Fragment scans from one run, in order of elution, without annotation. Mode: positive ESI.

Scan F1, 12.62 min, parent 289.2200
271.319|100 106.138|56 167.135|26 149.138|21 227.279|19 253.261|12 272.020|12 219.263|10 85.117|7 135.177|6 189.203|6 229.279|6 203.176|6 201.226|5 163.153|4

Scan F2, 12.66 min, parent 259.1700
149.141|100 217.277|76 231.284|51 185.125|41 189.204|31 213.190|30 199.249|25 137.181|24 135.073|15 163.211|12 173.154|10 171.207|8 185.854|7 189.822|5 232.235|4 150.088|4 208.919|3 224.936|3 129.159|3 228.232|2

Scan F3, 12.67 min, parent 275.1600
257.260|100 149.129|25 219.191|23 229.187|17 233.224|17 217.236|17 205.193|13 135.106|13 247.229|11 231.286|11 215.224|10 187.156|9 163.163|9 189.177|5 175.181|5 258.246|5 151.133|3 121.048|3 193.159|2 137.167|2

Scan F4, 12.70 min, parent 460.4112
404.396|100 349.327|44 443.449|16 322.313|16 209.240|10 424.437|7 235.231|6 396.460|5 204.227|4 405.281|4 400.428|4 379.399|4 415.495|4 358.393|4 402.751|4 346.198|3 359.222|3 416.318|3 414.499|3 350.295|3 375.406|3 360.446|3 164.868|3 140.982|2 255.294|2 387.419|2 275.258|2 318.387|2

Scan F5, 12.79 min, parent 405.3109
332.368|100 387.473|84 169.200|66 170.913|24 349.392|22 237.301|11 386.472|11 333.200|8 238.272|6 279.326|6 307.345|5 277.348|5 390.478|4 123.117|4 363.361|3 283.308|3 335.347|3

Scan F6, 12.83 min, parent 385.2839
367.421|100 311.346|21 368.397|20 353.405|18 339.349|12 296.326|11 329.274|8 325.392|7 343.408|7 340.346|7 349.397|7 351.431|6 227.196|6 149.170|6 327.397|6 265.188|5 350.390|5 335.118|4 263.256|4 341.417|4 123.106|4 301.120|3 213.179|3 357.440|3 197.191|3 253.290|2 193.151|2 229.211|2

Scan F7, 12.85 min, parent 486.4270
469.337|100 374.436|81 347.431|18 430.944|13 477.710|11 423.520|9 468.419|9 373.440|6 375.446|5 470.368|4 348.419|4 451.482|4 422.455|3 440.743|2 429.808|2

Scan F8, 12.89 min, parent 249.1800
135.080|100 175.111|80 149.096|49 151.075|49 179.107|45 231.175|42 178.094|42 109.101|36 193.122|24 177.091|17 230.162|14 165.091|14 163.111|13 177.127|13 161.096|12 147.080|11 189.127|10 149.059|10 107.049|7 133.064|5 231.136|4 204.146|4 191.143|4 150.099|4 123.081|4 202.130|4 150.062|4 207.139|4

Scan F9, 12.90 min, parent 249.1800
231.243|100 179.141|28 175.184|27 135.051|23 178.154|16 230.228|15 149.163|14 193.221|14 109.150|12 177.166|11 203.188|9 189.194|8 231.993|7 161.205|7 163.134|7 205.236|6 132.170|6 151.123|5 165.069|5 221.236|4 176.112|4 204.216|4 150.192|4 137.157|2 133.151|2 179.947|2 118.150|2

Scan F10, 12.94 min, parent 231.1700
174.932|100 135.087|29 109.115|28 161.136|17 149.122|15 189.149|14 203.162|10 213.243|9 147.150|5 133.161|3 173.154|2 123.163|2

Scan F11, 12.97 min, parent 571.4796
459.506|100 432.505|32 553.545|6 320.371|5 460.456|4 511.524|3 458.495|3 140.137|3 513.497|3

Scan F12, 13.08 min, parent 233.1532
135.178|100 149.162|38 137.092|8 216.238|5

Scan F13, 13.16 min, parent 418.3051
292.292|100 400.411|63 401.337|14 355.368|13 373.440|11 335.392|7 399.461|7 293.326|6 386.366|6 362.361|4 359.411|3 360.379|3 209.191|3 374.446|3 402.378|2 371.458|2 383.434|2

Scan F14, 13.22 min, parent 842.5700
133.086|100 277.216|47 233.189|42 278.219|40 234.193|31 134.089|25 121.064|22 147.080|21 177.111|19 165.090|17 279.222|16 90.063|16 131.070|11 235.196|9 122.068|8 149.095|7 227.200|7 166.094|7 175.096|6 178.115|6 148.083|6 117.091|5 259.205|5 209.116|5 191.106|4 163.112|4 260.208|4 135.090|4

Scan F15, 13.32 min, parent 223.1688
165.179|100 177.137|72 139.172|60 109.092|58 121.112|45 153.140|45 167.136|41 123.110|40 135.164|28 137.156|28 207.124|27 151.178|25 166.160|24 113.081|24 111.141|22 179.198|21 195.207|20 140.121|17 71.066|14 127.168|14 125.146|14 154.001|12 107.086|12 150.133|11 178.145|8 81.109|8 154.894|8 125.983|7

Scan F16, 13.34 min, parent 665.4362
563.477|100 647.592|39 581.512|11 564.123|6 609.618|2

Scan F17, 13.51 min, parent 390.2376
306.375|100 307.320|19 362.437|6 223.172|5 372.334|3 308.022|2

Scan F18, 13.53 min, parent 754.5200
133.085|100 277.216|50 278.219|45 134.089|32 233.189|31 234.192|28 279.223|20 177.111|20 121.065|16 90.063|15 165.090|13 147.080|13 131.070|9 166.094|8 178.115|7 235.196|7 175.095|7 260.210|6 135.091|6 122.067|6 259.206|6 191.106|6 149.096|5 148.083|5 322.247|4 218.767|4 132.073|4 209.119|3

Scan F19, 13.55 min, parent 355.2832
233.216|100 337.397|63 149.142|14 233.822|12 299.314|10 319.386|10 189.227|6 338.293|5 281.345|4 193.193|4 218.231|4 171.147|3 205.210|2

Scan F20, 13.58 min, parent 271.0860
253.315|100 215.255|36 252.271|20 201.187|17 236.170|11 187.176|7 191.194|7 226.181|6 139.177|6 169.204|6 123.156|6 109.134|5 215.930|5 138.153|4 135.132|3 209.251|3 230.021|2 187.958|2 111.015|2 207.831|2

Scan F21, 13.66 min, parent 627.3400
515.591|100 609.572|29 567.677|16 582.637|13 489.511|9 541.731|9 553.628|9 595.695|9 527.493|8 597.654|8 514.760|8 554.716|7 474.561|7 292.349|7 569.660|6 610.517|6 570.583|6 516.782|5 581.467|5 612.786|5 571.682|5 551.684|5 244.240|4 511.693|4 564.562|4 611.892|4 591.697|4 435.400|4

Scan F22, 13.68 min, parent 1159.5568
1102.361|100 990.172|94 1143.150|92 1151.601|80 1141.964|79 592.496|79 1115.567|77 887.920|71 847.693|64 397.457|61 1078.952|58 985.492|58 363.450|57 591.505|55 1088.282|49 1065.971|47 1121.744|47 680.953|46 839.842|45 813.251|43 483.382|42 929.771|41 684.592|40 451.275|39 1002.348|36 502.977|36 725.747|36 1045.956|36

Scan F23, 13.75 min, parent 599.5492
486.710|100 140.154|41 461.448|21 488.915|9 581.468|6 541.574|4

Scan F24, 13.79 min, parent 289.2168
271.310|100 243.308|27 233.256|14 149.193|9 167.201|8 205.236|7 219.107|7 85.105|7 203.247|5 243.962|4 191.227|4 201.145|3 135.129|3 245.310|3 123.157|3 165.092|2 161.180|2

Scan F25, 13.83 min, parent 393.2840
375.445|100 374.454|58 308.362|29 309.357|19 307.360|10 290.331|7 291.342|6 271.286|4 337.369|4 289.303|4 171.179|4 333.413|3 347.424|2

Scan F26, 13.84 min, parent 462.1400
445.318|100 444.511|55 443.489|29 350.418|19 417.447|9 405.341|8 406.356|8 140.010|6 307.375|6 402.468|5 399.473|5 404.499|4 141.082|4 429.478|4 430.462|4 347.814|4 446.393|4 388.445|3 426.757|3 392.407|3 416.485|3 203.245|3 359.376|3 387.394|3 418.483|2 149.128|2 209.153|2

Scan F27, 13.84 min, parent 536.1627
423.294|100 381.296|51 299.061|43 424.300|28 281.050|24 149.045|24 227.200|22 269.172|18 415.035|18 508.396|15 228.204|15 460.372|13 140.143|10 344.976|9 382.299|9 167.055|8 359.029|7 133.086|6 140.107|5 396.270|4 223.062|4 407.297|4 463.374|3 229.206|3 452.289|3 221.083|3 520.400|3 348.251|3

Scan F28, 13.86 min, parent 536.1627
519.236|100 527.205|51 503.269|38 423.470|30 281.162|23 424.458|16 508.601|9 517.729|8 381.466|7 527.975|6 519.911|5 460.539|4 461.561|3 228.284|3 504.311|3 382.471|3 452.526|3 491.548|2 476.501|2

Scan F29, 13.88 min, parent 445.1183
429.288|100 427.487|23 426.474|10 333.330|7 341.127|5 399.451|4 389.417|4 430.223|4 323.347|4 385.401|3 409.499|3 382.466|3 311.382|2 381.472|2

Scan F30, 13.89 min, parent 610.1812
355.069|100 285.009|98 221.084|53 299.061|51 149.044|42 103.039|39 239.094|32 281.050|26 400.983|22 418.994|18 167.055|16 344.975|15 415.034|8 133.085|7 225.042|7 121.064|6 266.998|4 247.205|4 140.143|3 268.978|3 339.038|3 359.025|2

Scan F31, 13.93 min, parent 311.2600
293.357|100 275.341|17 123.127|13 165.205|6 151.163|4 195.171|4 255.232|4 294.336|4 155.121|4 223.210|2 153.171|2

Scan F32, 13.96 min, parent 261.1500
243.272|100 149.164|19 205.238|16 203.187|13 177.213|12 135.116|9 163.119|6 244.190|5 185.218|5 151.142|3 218.253|3 204.181|3 185.893|3 205.986|2 164.102|2

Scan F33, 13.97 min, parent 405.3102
169.209|100 387.472|33 187.226|26 219.269|11 348.656|4 187.929|3 135.085|3 205.208|3 321.377|2

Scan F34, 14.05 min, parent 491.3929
379.268|100 491.390|94 378.259|71 225.145|50 337.270|37 140.107|25 223.129|18 336.258|15 335.255|14 377.253|9 224.134|6 307.223|5 249.145|5 98.096|4 289.176|4 419.348|3 319.259|3 156.138|3 207.135|2 251.161|2 361.271|2 418.335|2

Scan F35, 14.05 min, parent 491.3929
378.448|100 473.549|25 377.448|18 392.437|15 391.818|13 335.417|11 336.408|11 431.506|7 384.898|6 227.287|6 433.477|6 435.476|6 225.193|5 223.249|5 228.258|5 432.515|4 472.740|4 476.563|4 224.187|3 417.493|3 445.461|2 390.433|2

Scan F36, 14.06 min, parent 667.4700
133.086|100 278.219|45 134.089|30 277.216|29 234.193|26 279.223|25 607.236|23 227.201|21 166.094|20 90.063|20 177.112|19 165.090|16 233.190|15 121.064|15 135.090|15 280.224|14 625.240|13 379.121|9 147.080|9 235.195|8 209.116|6 178.114|6 91.063|6 131.069|6 280.162|5 341.102|5 101.936|5 387.378|5

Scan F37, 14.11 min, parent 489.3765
377.406|100 474.510|10 471.497|9 378.297|4 433.396|3 223.232|3 431.305|3 472.449|3

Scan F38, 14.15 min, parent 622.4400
133.085|100 278.219|43 277.215|41 134.089|31 279.222|29 233.189|27 165.090|25 177.111|23 234.192|22 121.064|18 90.063|17 166.094|11 235.196|10 147.080|9 178.115|9 135.089|9 122.068|8 605.415|7 209.116|6 210.120|6 179.116|5 131.070|5 148.083|5 192.109|4 493.289|4 167.097|4 149.094|3 323.249|3

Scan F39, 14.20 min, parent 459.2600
403.202|100 459.264|20 347.140|12

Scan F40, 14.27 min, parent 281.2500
263.297|100 207.196|14 264.239|12 223.266|10 123.161|9 221.219|5 205.237|5 225.283|4 197.227|4 224.270|4 206.145|4 153.203|3 180.218|3 149.169|3 181.219|3 137.058|3 111.121|3 125.161|3 163.197|3 167.219|2 195.236|2 193.217|2 175.179|2

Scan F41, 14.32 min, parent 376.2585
264.305|100 302.373|36 313.336|17 294.106|16 195.166|15 163.090|13 209.028|11 315.249|11 323.311|9 204.253|8 288.272|7 305.356|7 303.354|7 265.044|6

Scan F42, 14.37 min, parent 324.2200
305.303|100 307.333|84 296.350|48 267.302|38 149.082|26 123.085|22 277.318|19 165.207|19 166.167|19 201.214|18 237.271|17 268.140|15 251.249|15 153.130|12 272.057|12 209.267|11 292.700|11 185.222|11 224.261|10 269.053|10 148.058|10 110.151|10 252.309|10 198.158|8 155.178|8 230.263|8 281.296|8

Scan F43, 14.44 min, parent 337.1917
281.296|100 309.322|64 291.357|17 282.225|6 181.102|5 263.323|5 191.241|5 143.128|3 123.111|3 307.707|3 310.151|3 237.912|3 173.129|2 267.295|2 122.039|2 192.108|2 283.282|2

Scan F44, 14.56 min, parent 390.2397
306.318|100 307.252|20 362.435|5 223.139|4 372.395|4

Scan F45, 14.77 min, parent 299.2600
282.346|100 243.276|59 215.259|22 270.313|22 282.992|19 199.217|15 257.243|15 177.167|10 243.907|10 135.076|8 149.081|8 225.259|5 151.168|4 254.242|4 225.980|3 280.339|3 171.128|3 178.167|3 137.007|3 283.854|2 106.985|2 231.259|2 69.090|2

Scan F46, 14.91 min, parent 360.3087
343.359|100 210.150|25 133.160|16 209.175|16 253.758|15 302.353|14 178.199|13 203.080|11 288.321|10 210.918|9 341.423|8 301.304|8 282.346|8 345.319|8 207.247|7

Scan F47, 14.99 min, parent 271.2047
253.319|100 215.207|51 147.127|34 161.209|28 225.235|20 229.261|17 187.205|13 215.870|10 213.257|9 175.206|9 211.264|8 254.297|8 163.164|8 173.105|6 209.244|6 121.150|5 135.066|5 177.195|5 151.183|4 133.082|3 226.202|3 239.304|2 173.925|2 137.134|2

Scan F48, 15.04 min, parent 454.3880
384.180|100 401.477|97 437.438|22 435.709|19 255.297|7 366.361|7 402.091|7 445.813|4 408.847|3 396.487|3 135.063|2 195.049|2

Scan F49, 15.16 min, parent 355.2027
287.239|100 299.218|33 231.132|20 337.325|5

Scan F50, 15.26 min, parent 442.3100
425.489|100 355.396|38 385.661|18 381.321|16 386.390|14 406.457|10 358.410|10 400.451|10 314.372|9 366.666|9 410.443|9 279.338|9 433.886|8 100.119|8 356.248|8 367.714|8 323.400|8 365.671|7 149.102|7 291.832|7

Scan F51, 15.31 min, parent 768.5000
103.039|100 104.042|15 233.189|11 234.193|8 277.216|8 121.065|7 278.219|7 147.080|6 105.043|5 165.091|4 147.065|4 122.068|3 148.084|3 133.085|2 279.224|2 235.197|2 149.095|2

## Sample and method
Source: Homo sapiens
Instrument: LTQ Orbitrap Velos
This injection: method: lipidomics LC-MS/MS positive mode, HSS T3 column, LTQ Orbitrap Velos; material: primary human airway epithelial cells; treatment: mock infection; time: 0 h
Project: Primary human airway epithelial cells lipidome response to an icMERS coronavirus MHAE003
